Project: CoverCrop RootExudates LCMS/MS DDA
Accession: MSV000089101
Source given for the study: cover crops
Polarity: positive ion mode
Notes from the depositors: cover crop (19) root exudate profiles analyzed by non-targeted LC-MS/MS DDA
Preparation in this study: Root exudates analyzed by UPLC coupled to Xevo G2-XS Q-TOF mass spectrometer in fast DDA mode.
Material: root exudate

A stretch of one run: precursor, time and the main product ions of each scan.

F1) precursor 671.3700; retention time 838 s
- other peaks: 226.133; 255.186; 269.201; 282.240; 282.304; 284.254; 357.165; 357.322; 383.338; 391.169; 399.169; 463.264; 471.262; 576.436; 610.967; 641.516
- main peaks: 361.191; 671.374

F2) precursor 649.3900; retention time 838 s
- other peaks: 107.067; 107.089; 175.063; 387.170; 434.356; 443.237; 444.237; 466.302; 499.293; 528.422; 538.268; 538.285; 551.325; 614.529; 621.414
- main peaks: 537.277; 593.346; 594.344

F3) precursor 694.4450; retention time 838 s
- other peaks: 165.125; 195.139; 392.288; 481.220; 494.325; 525.135; 537.262; 537.277; 538.273; 593.367; 594.344; 650.433; 668.116; 677.611; 694.454
- main peaks: 593.341; 649.404; 650.404

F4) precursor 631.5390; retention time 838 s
- main peaks: 115.079; 133.094; 155.064; 157.103; 225.157; 319.217; 355.337; 389.266; 393.215; 394.237; 403.344; 409.271; 496.317; 525.861; 553.355; 590.630; 596.258; 614.398

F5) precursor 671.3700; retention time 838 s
- main peaks: 75.044; 121.103; 255.159; 263.163; 271.214; 277.223; 279.105; 336.325; 340.233; 381.310; 511.402; 577.826; 590.982; 631.194; 653.604

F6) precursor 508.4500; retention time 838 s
- other peaks: 100.113; 131.090; 149.071; 188.165; 252.216; 252.239; 253.229; 253.253; 265.247; 271.255; 310.824; 331.268; 362.164; 469.252; 490.498; 508.447
- main peaks: 252.229; 270.243

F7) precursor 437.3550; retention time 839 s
- main peaks: 91.053; 100.109; 106.075; 109.106; 113.132; 121.102; 133.084; 137.144; 151.160; 167.186; 175.145; 191.177; 229.161; 239.133; 239.162; 247.196; 364.286; 397.331

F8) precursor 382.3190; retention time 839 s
- main peaks: 119.084; 145.096; 176.070; 193.080; 193.193; 195.098; 216.141; 222.077; 241.210; 263.135; 275.162; 283.152; 309.179; 339.243; 341.270; 349.191; 354.329; 365.206

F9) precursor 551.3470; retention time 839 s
- main peaks: 112.072; 135.115; 215.141; 239.241; 270.238; 313.184; 318.251; 341.127; 383.173; 394.310; 463.307; 470.979; 480.279; 483.336; 495.246; 495.269; 506.406; 511.371

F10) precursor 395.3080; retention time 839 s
- main peaks: 55.056; 89.057; 95.084; 109.106; 123.119; 133.045; 138.135; 149.131; 155.049; 162.145; 177.169; 221.201; 227.042; 241.107; 296.225; 308.176; 309.155; 346.352

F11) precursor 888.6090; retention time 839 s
- other peaks: 196.134; 291.222; 356.082; 466.293; 511.484; 580.387; 606.977; 617.199; 639.074; 680.522; 820.505; 843.617
- main peaks: 888.598

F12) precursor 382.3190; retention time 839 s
- main peaks: 123.115; 131.049; 147.030; 185.005; 187.149; 205.127; 207.099; 218.170; 224.996; 281.136; 301.071; 332.256; 364.024; 364.190; 368.225; 382.317

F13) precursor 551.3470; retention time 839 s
- main peaks: 74.097; 123.112; 131.072; 140.158; 156.097; 199.149; 207.121; 293.193; 369.208; 383.024; 419.372; 470.780; 502.230; 533.412; 535.211; 535.532; 546.566

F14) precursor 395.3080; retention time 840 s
- main peaks: 95.079; 107.082; 109.109; 130.024; 133.066; 137.140; 163.144; 163.156; 177.177; 190.051; 191.175; 199.110; 253.188; 293.231; 341.322; 345.354; 377.330; 395.304

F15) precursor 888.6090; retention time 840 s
- other peaks: 61.057; 157.128; 159.098; 197.077; 305.169; 371.220; 578.291; 588.475; 669.589; 762.594
- main peaks: 888.611

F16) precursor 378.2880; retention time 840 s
- main peaks: 100.113; 125.024; 155.104; 189.164; 190.036; 273.248; 279.095; 280.204; 293.112; 301.136; 336.220; 338.333; 350.282

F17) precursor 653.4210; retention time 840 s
- main peaks: 87.080; 100.113; 143.113; 237.115; 244.229; 254.161; 257.208; 286.232; 328.199; 332.781; 401.288; 523.321; 568.420; 613.428; 617.471; 618.549; 634.650; 653.414

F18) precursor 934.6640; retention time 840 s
- other peaks: 86.036; 109.038; 145.049; 173.114; 183.081; 233.184; 234.234; 257.219; 299.725; 377.270; 395.273; 395.289; 396.279; 576.340; 738.552; 803.553
- main peaks: 413.290; 414.295

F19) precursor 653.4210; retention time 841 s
- other peaks: 207.182; 223.046; 228.160; 319.103; 331.215; 341.024; 487.267; 542.630; 547.401; 548.962; 554.444; 561.334; 571.402; 600.085; 608.444; 635.534; 636.681
- main peaks: 653.424

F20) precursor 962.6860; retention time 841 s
- other peaks: 115.103; 145.055; 251.246; 279.215; 299.234; 307.725; 325.287; 396.298; 413.278; 414.293; 558.321; 640.461; 923.160; 947.066
- main peaks: 413.306; 415.296; 881.786; 962.685

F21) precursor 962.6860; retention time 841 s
- other peaks: 213.153; 251.241; 307.731; 328.238; 344.269; 415.292; 456.336; 491.461; 492.290; 614.466; 656.499; 705.467; 799.204; 828.559; 859.903
- main peaks: 413.276; 413.291; 962.676

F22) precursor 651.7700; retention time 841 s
- main peaks: 207.027; 210.149; 269.240; 281.049; 300.217; 309.281; 335.327; 336.332; 338.293; 382.212; 410.388; 455.218; 568.442; 583.880; 590.377; 607.579; 634.589; 634.658

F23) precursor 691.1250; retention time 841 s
- main peaks: 152.046; 185.019; 198.127; 215.798; 251.168; 284.051; 310.288; 331.198; 374.112; 417.218; 418.248; 439.096; 490.242; 506.468; 558.353; 651.471; 656.624; 663.407

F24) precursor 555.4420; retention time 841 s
- main peaks: 133.085; 135.103; 151.112; 160.081; 177.112; 191.077; 279.090; 281.292; 300.321; 354.223; 371.229; 413.207; 447.207; 472.972; 507.113; 510.507; 538.474; 555.435

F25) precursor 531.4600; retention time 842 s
- main peaks: 124.090; 137.821; 159.120; 179.158; 203.144; 237.160; 261.270; 295.232; 307.257; 323.279; 333.312; 417.954; 431.438; 432.236; 487.304; 491.375

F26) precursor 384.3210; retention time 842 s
- main peaks: 123.080; 146.109; 203.089; 245.193; 247.111; 251.056; 259.149; 273.117; 277.150; 286.087; 312.259; 325.269; 328.149; 334.110; 340.317; 342.361; 343.017; 384.319

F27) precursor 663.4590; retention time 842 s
- main peaks: 71.086; 219.058; 253.204; 276.232; 387.171; 402.097; 402.773; 495.278; 495.422; 495.438; 551.325; 551.364; 559.528; 607.357; 607.388; 608.403; 635.400; 646.423

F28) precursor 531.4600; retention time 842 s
- main peaks: 85.104; 97.103; 125.096; 151.099; 151.110; 237.128; 250.143; 330.237; 359.952; 376.345; 412.361; 457.376; 461.972; 473.440; 491.398

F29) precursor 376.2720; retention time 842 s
- main peaks: 154.041; 159.120; 192.099; 215.087; 217.007; 313.231; 319.135; 326.300; 330.231; 351.105; 370.212; 374.327

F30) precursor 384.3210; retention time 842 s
- main peaks: 110.106; 135.120; 137.042; 149.039; 167.069; 174.131; 189.073; 204.171; 214.173; 225.169; 230.106; 239.927; 255.872; 271.143; 273.127; 275.146; 283.037; 384.318

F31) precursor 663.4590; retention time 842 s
- other peaks: 99.086; 133.067; 159.120; 325.247; 336.269; 356.966; 393.243; 495.264; 495.281; 496.301; 551.297; 552.328; 553.329; 601.518; 608.382; 631.403
- main peaks: 607.403; 663.460

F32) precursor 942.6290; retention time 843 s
- main peaks: 501.297; 583.424; 588.484; 605.576; 650.588; 670.398; 718.508; 909.050; 925.753; 940.762

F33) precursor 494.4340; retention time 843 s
- other peaks: 83.082; 100.080; 111.045; 128.062; 128.084; 173.038; 182.160; 188.033; 211.145; 211.154; 271.275; 313.225; 330.232; 411.951; 455.021
- main peaks: 128.072; 182.148; 210.148

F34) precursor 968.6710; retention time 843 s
- other peaks: 285.151; 287.189; 510.808; 514.336; 538.369; 551.500; 619.197; 713.371; 727.472; 765.546; 769.702; 795.850; 849.147; 883.599; 961.661; 966.294
- main peaks: 968.660

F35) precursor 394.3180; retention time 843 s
- main peaks: 109.106; 121.103; 123.114; 179.116; 191.170; 211.137; 219.211; 224.150; 239.087; 268.105; 282.222; 283.222; 338.291; 339.191; 354.366; 367.336; 377.264; 394.317

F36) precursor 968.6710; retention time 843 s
- other peaks: 317.132; 428.339; 449.278; 457.378; 499.396; 709.485; 737.552; 783.553; 802.681; 910.654; 953.558
- main peaks: 968.659

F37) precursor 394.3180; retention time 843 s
- main peaks: 109.105; 135.119; 149.131; 163.145; 170.090; 193.200; 203.148; 210.139; 226.152; 271.184; 275.283; 282.230; 283.219; 296.299; 299.277; 305.175; 306.117; 366.327

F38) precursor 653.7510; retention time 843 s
- main peaks: 115.071; 139.107; 227.038; 232.137; 273.091; 279.259; 354.116; 415.025; 431.109; 437.196; 449.306; 490.341; 562.466; 569.501; 572.975; 576.665; 599.263

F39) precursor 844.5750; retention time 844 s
- other peaks: 175.998; 261.267; 399.323; 472.211; 565.381; 583.880; 643.396; 666.958; 710.120; 742.051; 747.658; 771.560; 781.531; 790.372; 800.543; 809.459; 823.862
- main peaks: 844.573

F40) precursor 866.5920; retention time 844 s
- other peaks: 210.114; 287.160; 291.263; 341.338; 371.117; 431.399; 445.322; 456.823; 526.952; 634.396; 653.419; 669.468; 703.401; 715.073; 738.637; 808.599; 821.530
- main peaks: 866.584

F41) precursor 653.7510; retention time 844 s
- main peaks: 149.104; 235.132; 252.190; 253.215; 255.068; 279.090; 298.167; 307.302; 365.221; 390.246; 408.250; 532.316; 549.478; 558.763; 563.370; 605.344; 608.575; 611.355

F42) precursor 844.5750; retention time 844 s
- other peaks: 115.083; 139.112; 182.123; 414.390; 461.100; 602.432; 714.512; 741.478; 774.100; 774.487; 799.519; 799.610; 816.562; 824.930; 830.760
- main peaks: 844.580

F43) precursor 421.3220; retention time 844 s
- main peaks: 77.008; 97.097; 111.075; 132.991; 135.117; 137.126; 151.094; 151.155; 203.179; 221.056; 225.170; 245.014; 340.353; 342.209; 371.370; 372.323; 378.282; 380.320

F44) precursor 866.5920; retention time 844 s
- other peaks: 182.123; 194.163; 198.145; 251.147; 317.264; 445.269; 645.448; 704.600; 764.475; 839.566
- main peaks: 866.586

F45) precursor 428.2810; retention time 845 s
- main peaks: 85.106; 152.033; 195.127; 215.184; 256.058; 257.860; 393.340; 401.173; 411.317

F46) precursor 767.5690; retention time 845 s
- other peaks: 166.091; 233.153; 389.251; 393.323; 397.345; 436.228; 497.275; 499.394; 557.701; 617.504; 671.583; 705.349
- main peaks: 767.564

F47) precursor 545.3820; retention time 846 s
- main peaks: 260.889; 262.249; 267.182; 267.830; 289.214; 297.278; 301.134; 306.163; 307.263; 351.210; 355.316; 387.184; 420.944; 465.302; 504.437; 505.455; 510.262; 528.335

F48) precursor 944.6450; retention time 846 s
- main peaks: 283.300; 305.142; 331.710; 335.198; 517.261; 518.335; 608.988; 615.497; 649.439; 660.350; 761.656; 824.530; 859.947; 875.345; 928.489; 940.359

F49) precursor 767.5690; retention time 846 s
- other peaks: 138.140; 140.103; 280.087; 311.243; 338.230; 347.238; 365.332; 373.156; 451.323; 469.373; 492.382; 503.334; 511.306; 579.532; 579.558; 637.395; 728.487
- main peaks: 767.568

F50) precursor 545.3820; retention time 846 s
- main peaks: 266.174; 332.022; 343.956; 363.172; 379.116; 459.303; 499.471; 500.297; 501.329; 504.435

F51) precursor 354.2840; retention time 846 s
- main peaks: 78.040; 93.074; 116.055; 161.150; 164.042; 186.124; 192.100; 192.109; 214.162; 246.054; 259.210; 284.192; 285.005

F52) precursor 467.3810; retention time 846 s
- main peaks: 67.052; 89.063; 133.086; 133.093; 175.118; 283.182; 311.103; 408.166; 411.214; 427.384

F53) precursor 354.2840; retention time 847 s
- main peaks: 59.049; 122.104; 151.074; 154.155; 164.038; 171.102; 172.121; 192.104; 207.958; 214.138; 224.752; 254.094; 266.137; 266.988; 271.259; 309.142; 311.165; 312.950

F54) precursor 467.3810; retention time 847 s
- main peaks: 89.059; 111.043; 111.048; 133.078; 133.086; 149.102; 214.070; 256.178; 283.174; 297.265; 347.088; 385.176

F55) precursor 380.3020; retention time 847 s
- main peaks: 65.040; 95.089; 135.120; 197.090; 218.136; 231.212; 248.240; 256.199; 293.001; 295.199; 296.263; 302.259; 337.265; 341.018; 366.319; 380.301

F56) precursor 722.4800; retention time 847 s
- other peaks: 57.069; 104.112; 233.177; 260.117; 485.346; 547.297; 550.420; 564.530; 621.376; 624.408; 664.657; 682.926
- main peaks: 99.087; 622.362; 677.421; 677.448; 678.452; 722.483

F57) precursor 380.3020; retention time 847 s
- main peaks: 90.978; 133.085; 162.122; 166.872; 190.961; 207.103; 247.236; 251.121; 280.091; 294.217; 318.248; 324.979; 339.037; 341.004; 362.237

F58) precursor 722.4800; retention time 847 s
- other peaks: 233.197; 254.144; 354.264; 379.280; 491.240; 498.528; 565.295; 621.335; 621.384; 621.406; 622.369; 677.474; 698.514; 722.485
- main peaks: 621.365; 677.414; 677.440; 678.436

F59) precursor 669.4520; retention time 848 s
- main peaks: 96.080; 107.085; 121.100; 206.134; 257.238; 269.226; 274.164; 281.053; 281.185; 283.174; 371.134; 417.229; 429.089; 466.493; 483.404; 580.944; 634.496; 656.780

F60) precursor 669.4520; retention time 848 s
- other peaks: 155.137; 157.111; 159.118; 320.190; 425.113; 494.974; 503.104; 512.371; 549.661; 563.374; 587.933; 604.433; 621.415; 629.515; 633.533; 634.518; 657.277
- main peaks: 669.462

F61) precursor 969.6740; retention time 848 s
- other peaks: 279.208; 317.192; 394.227; 551.717; 662.942; 800.595; 928.953; 942.333; 951.704
- main peaks: 969.661

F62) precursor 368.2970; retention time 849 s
- main peaks: 112.109; 151.073; 159.123; 176.142; 189.169; 193.076; 200.142; 211.085; 221.116; 270.043; 298.268; 311.254; 326.196; 326.970; 326.991

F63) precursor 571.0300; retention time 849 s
- main peaks: 131.078; 133.069; 133.084; 185.114; 265.171; 318.245; 320.127; 336.179; 371.187; 404.218; 441.416; 527.371; 534.462; 535.443; 552.531

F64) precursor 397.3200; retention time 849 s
- main peaks: 91.022; 125.129; 130.075; 136.118; 149.135; 159.124; 163.152; 177.169; 179.186; 196.122; 218.169; 262.266; 337.182; 340.079; 341.036; 369.264; 379.344; 380.348

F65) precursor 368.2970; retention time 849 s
- main peaks: 84.086; 100.021; 116.053; 122.086; 128.148; 137.008; 151.045; 151.147; 162.126; 189.165; 195.097; 249.151; 268.183; 297.278; 326.329; 326.980; 327.352; 328.355

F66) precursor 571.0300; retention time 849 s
- main peaks: 80.058; 89.063; 133.088; 177.115; 209.028; 222.140; 283.173; 307.222; 314.110; 317.305; 384.652; 387.365; 448.867; 507.379; 511.500; 555.753

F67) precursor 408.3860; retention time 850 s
- other peaks: 88.072; 111.118; 119.088; 143.086; 150.130; 152.093; 152.144; 167.182; 196.124; 200.204; 253.208; 282.274; 326.380; 332.326; 380.189; 391.213
- main peaks: 326.343; 327.350

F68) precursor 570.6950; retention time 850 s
- main peaks: 87.042; 89.064; 113.094; 115.077; 133.082; 161.137; 163.080; 167.083; 177.119; 195.125; 279.119; 283.184; 314.090; 371.225; 371.239; 388.233; 392.268; 531.135

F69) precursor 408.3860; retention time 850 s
- other peaks: 109.107; 123.115; 161.129; 163.146; 185.129; 215.051; 233.236; 267.128; 281.054; 282.966; 303.303; 320.949; 321.181; 327.344; 327.357; 368.382; 372.251
- main peaks: 326.343

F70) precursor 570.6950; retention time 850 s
- main peaks: 89.057; 133.088; 174.137; 210.997; 221.063; 221.137; 221.194; 283.261; 327.197; 445.301; 461.275; 510.931; 526.210; 526.405; 528.338; 531.478

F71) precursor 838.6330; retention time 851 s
- other peaks: 196.077; 224.168; 226.069; 233.171; 233.178; 234.192; 284.305; 291.722; 341.351; 373.163; 483.788; 653.764; 752.788; 754.220; 755.244; 793.216; 827.111
- main peaks: 838.643

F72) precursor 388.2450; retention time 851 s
- main peaks: 111.081; 143.086; 148.031; 161.041; 163.053; 170.115; 173.064; 189.079; 217.045; 227.027; 237.140; 263.143; 295.188; 331.169; 347.129; 360.225

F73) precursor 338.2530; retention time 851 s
- main peaks: 93.072; 100.076; 131.088; 135.114; 149.095; 169.156; 183.117; 198.109; 239.179; 252.174; 268.179; 275.068; 281.048; 282.048; 292.177; 309.237; 310.221

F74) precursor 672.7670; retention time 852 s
- main peaks: 66.030; 89.061; 136.039; 177.112; 177.123; 310.211; 313.188; 429.356; 445.074; 508.471; 588.445; 606.170; 621.445; 655.540; 655.584; 657.495
